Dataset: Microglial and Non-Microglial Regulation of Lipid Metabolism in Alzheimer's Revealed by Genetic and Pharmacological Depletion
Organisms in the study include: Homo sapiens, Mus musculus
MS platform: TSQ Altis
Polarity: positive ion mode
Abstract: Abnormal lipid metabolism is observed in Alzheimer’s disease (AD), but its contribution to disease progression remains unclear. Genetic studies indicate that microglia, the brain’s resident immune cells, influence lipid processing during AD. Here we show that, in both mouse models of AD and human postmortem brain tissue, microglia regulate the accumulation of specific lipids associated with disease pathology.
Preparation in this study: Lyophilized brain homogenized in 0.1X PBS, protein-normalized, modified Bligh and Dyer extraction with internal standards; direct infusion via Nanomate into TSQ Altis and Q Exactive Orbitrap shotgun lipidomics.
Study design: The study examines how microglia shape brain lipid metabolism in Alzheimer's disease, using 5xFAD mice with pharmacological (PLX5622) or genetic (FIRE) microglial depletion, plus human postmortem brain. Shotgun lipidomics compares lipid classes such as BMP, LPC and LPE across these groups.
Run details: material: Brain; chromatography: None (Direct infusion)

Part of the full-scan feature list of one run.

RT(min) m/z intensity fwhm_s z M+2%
0.70 512.5 4.7e5 14 - -
0.70 632.4 4.3e5 13 - -
0.70 561.4 4.1e5 20 - -
0.70 896.5 3.4e5 18 - -
0.70 620.4 3.3e5 12 - -
0.70 666.4 3.2e5 264 - -
0.70 951.4 3.1e5 15 - -
0.70 996.4 3.0e5 13 1 -
0.70 963.7 2.5e5 16 - -
0.70 902.0 2.4e5 8 - -
0.71 723.3 6.0e5 20 - -
0.71 556.8 5.3e5 10 - -
0.71 513.3 4.6e5 19 - -
0.71 587.4 4.3e5 6 - -
0.71 536.3 4.2e5 15 - -
0.71 534.2 4.0e5 14 - -
0.71 757.5 3.8e5 30 - -
0.71 635.4 3.7e5 16 - -
0.71 703.1 3.5e5 10 - -
0.71 643.4 3.4e5 9 - -
0.71 702.2 3.4e5 5 - -
0.71 660.2 3.1e5 4 - -
0.71 892.2 3.0e5 4 - -
0.71 752.1 3.0e5 5 - -
0.71 928.1 2.7e5 10 - -
0.71 912.9 2.5e5 3 - -
0.71 873.7 2.4e5 7 - -
0.72 532.3 1.0e6 4 1 -
0.72 865.4 4.0e5 15 - -
0.72 739.8 3.1e5 4 - -
0.72 512.9 3.0e5 4 - -
0.72 990.5 2.7e5 25 1 -
0.73 573.4 7.7e5 27 - -
0.73 555.8 4.5e5 4 - -
0.73 903.5 3.4e5 307 - -
0.73 881.8 2.8e5 3 - -
0.73 925.5 2.8e5 266 - -
0.73 823.9 2.6e5 5 - -
0.73 609.9 2.5e5 8 - -
0.73 624.1 2.5e5 18 - -
0.73 927.4 2.4e5 11 - -
0.74 684.5 7.1e5 8 - -
0.74 689.6 3.9e5 7 - -
0.74 920.6 3.8e5 4 - -
0.74 677.9 3.7e5 5 - -
0.74 934.5 3.5e5 36 - -
0.74 554.0 3.2e5 6 - -
0.74 662.1 3.0e5 8 - -
0.74 732.1 2.9e5 6 - -
0.74 623.1 2.8e5 10 - -
0.74 652.7 2.8e5 7 - -
0.74 648.1 2.7e5 8 - -
0.74 987.7 2.5e5 9 - -
0.74 629.1 6.0e5 4 - -
0.74 560.4 5.0e5 12 - -
0.74 673.3 3.5e5 19 - -
0.74 611.5 2.8e5 5 - -
0.74 955.6 2.8e5 23 - -
0.74 720.0 2.5e5 7 - -
0.74 706.7 2.4e5 6 - -
0.74 629.6 2.4e5 9 - -
0.75 554.9 4.6e5 4 - -
0.75 640.5 4.3e5 17 - -
0.75 521.2 4.2e5 21 - -
0.75 687.0 4.0e5 7 - -
0.75 656.5 3.5e5 18 - -
0.75 624.9 2.9e5 3 - -
0.75 777.1 2.7e5 6 - -
0.75 963.5 2.5e5 14 - -
0.76 700.3 5.3e5 9 - -
0.76 578.2 4.2e5 16 - -
0.76 699.1 3.7e5 5 - -
0.76 597.0 3.6e5 8 - -
0.76 707.7 3.1e5 8 - -
0.76 883.1 3.1e5 5 - -
0.76 911.5 3.1e5 18 - -
0.76 944.9 2.9e5 10 - -
0.76 978.5 2.9e5 11 - -
0.76 988.0 2.5e5 7 - -
0.76 924.5 2.5e5 20 - -
0.77 685.4 6.0e5 14 1 -
0.77 687.5 4.3e5 255 1 -
0.77 514.3 4.0e5 13 - -
0.77 634.3 3.2e5 267 - -
0.77 612.2 3.2e5 20 - -
0.77 954.5 3.0e5 13 - -
0.77 590.9 2.9e5 4 - -
0.77 642.3 2.8e5 11 - -
0.77 601.8 2.7e5 5 - -
0.77 973.6 2.6e5 274 1 -
0.78 749.9 4.4e5 9 - -
0.78 654.3 4.3e5 10 - -
0.78 748.7 4.2e5 6 - -
0.78 983.8 4.0e5 8 - -
0.78 530.7 3.6e5 4 - -
0.78 719.2 3.5e5 13 - -
0.78 639.7 3.5e5 7 - -
0.78 744.0 3.3e5 10 - -
0.78 897.1 2.8e5 9 - -
0.79 822.5 6.7e5 9 - -
0.79 562.0 6.4e5 5 - -
0.79 646.9 3.3e5 256 - -
0.79 618.0 3.0e5 9 - -
0.79 710.1 2.7e5 4 - -
0.79 546.4 3.4e5 17 - -
0.79 968.5 2.7e5 280 - -
0.80 745.5 8.9e5 3 - -
0.80 744.5 5.4e5 12 - -
0.80 839.8 4.0e5 5 - -
0.80 506.9 3.7e5 5 - -
0.80 557.0 3.7e5 4 - -
0.80 917.4 3.6e5 12 - -
0.80 919.0 2.8e5 13 - -
0.80 830.9 2.4e5 4 - -
0.81 509.2 1.1e6 27 - -
0.81 595.8 5.6e5 4 - -
0.81 653.5 5.5e5 6 - -
0.81 512.2 5.5e5 8 - -
0.81 753.2 4.9e5 8 - -
0.81 958.6 2.7e5 278 - -
0.81 627.0 2.7e5 8 - -
0.81 853.7 2.6e5 4 - -
0.81 759.0 2.6e5 5 - -
0.82 636.3 8.7e5 7 - -
0.82 637.3 8.4e5 268 1 -
0.82 572.0 4.1e5 4 - -
0.82 714.3 3.5e5 270 - -
0.82 882.6 3.3e5 19 - -
0.82 640.1 3.3e5 6 - -
0.82 512.9 3.3e5 5 - -
0.82 514.6 3.2e5 7 - -
0.82 647.7 3.1e5 10 - -
0.82 843.8 3.1e5 6 - -
0.82 689.2 2.8e5 5 - -
0.83 535.4 1.0e6 6 - -
0.83 574.8 5.4e5 8 - -
0.83 709.3 5.1e5 4 - -
0.83 639.3 4.7e5 261 - -
0.83 649.4 3.4e5 6 - -
0.83 623.8 3.1e5 5 - -
0.83 936.3 2.9e5 10 - -
0.83 972.6 2.5e5 258 - -
0.84 505.2 1.3e6 7 - -
0.84 711.4 1.2e6 5 - -
0.84 710.4 6.7e5 4 - -
0.84 515.0 4.9e5 15 - -
0.84 510.2 4.8e5 18 - -
0.84 508.2 4.5e5 21 - -
0.84 998.5 3.6e5 273 - -
0.84 600.0 3.6e5 8 - -
0.84 627.3 3.2e5 254 - -
0.84 528.0 3.1e5 8 - -
0.84 673.0 3.0e5 253 - -
0.84 984.4 2.6e5 296 - -
0.84 554.9 4.6e5 3 - -
0.84 891.5 3.9e5 35 - -
0.84 701.0 3.8e5 8 - -
0.84 603.9 3.7e5 6 - -
0.84 888.5 3.2e5 277 - -
0.84 997.6 2.8e5 9 - -
0.84 879.2 2.6e5 5 - -
0.85 583.1 6.0e5 5 - -
0.85 625.3 4.1e5 17 - -
0.85 727.4 3.8e5 257 1 -
0.85 940.5 3.3e5 264 1 -
0.85 923.6 2.9e5 20 - -
0.85 584.5 2.7e5 6 - -
0.85 979.5 2.6e5 275 - -
0.86 597.3 4.8e5 18 - -
0.86 969.4 3.6e5 12 - -
0.86 624.3 3.5e5 8 - -
0.86 592.0 3.0e5 11 - -
0.86 620.1 3.0e5 256 - -
0.86 677.1 2.9e5 3 - -
0.86 587.9 2.8e5 5 - -
0.86 897.1 2.7e5 8 - -
0.87 617.3 7.9e5 260 - -
0.87 711.1 7.0e5 5 - -
0.87 825.5 5.9e5 8 - -
0.87 618.4 5.7e5 9 - -
0.87 535.0 4.9e5 16 - -
0.87 598.0 4.1e5 4 - -
0.87 688.7 3.5e5 3 - -
0.87 731.1 3.4e5 4 - -
0.87 630.5 3.2e5 255 - -
0.87 908.0 2.9e5 7 - -
0.87 643.8 2.4e5 6 - -
0.88 554.4 5.8e5 26 - -
0.88 662.4 5.3e5 273 - -
0.88 902.6 4.7e5 14 - -
0.88 904.2 4.6e5 9 1 -
0.88 882.5 3.4e5 277 - -
0.88 616.4 3.3e5 264 - -
0.88 907.4 3.3e5 270 - -
0.88 665.8 3.2e5 259 - -
0.88 747.9 3.2e5 8 - -
0.88 611.6 3.2e5 9 - -
0.88 944.2 3.2e5 5 - -
0.88 659.4 3.0e5 6 - -
0.88 623.5 2.9e5 5 - -
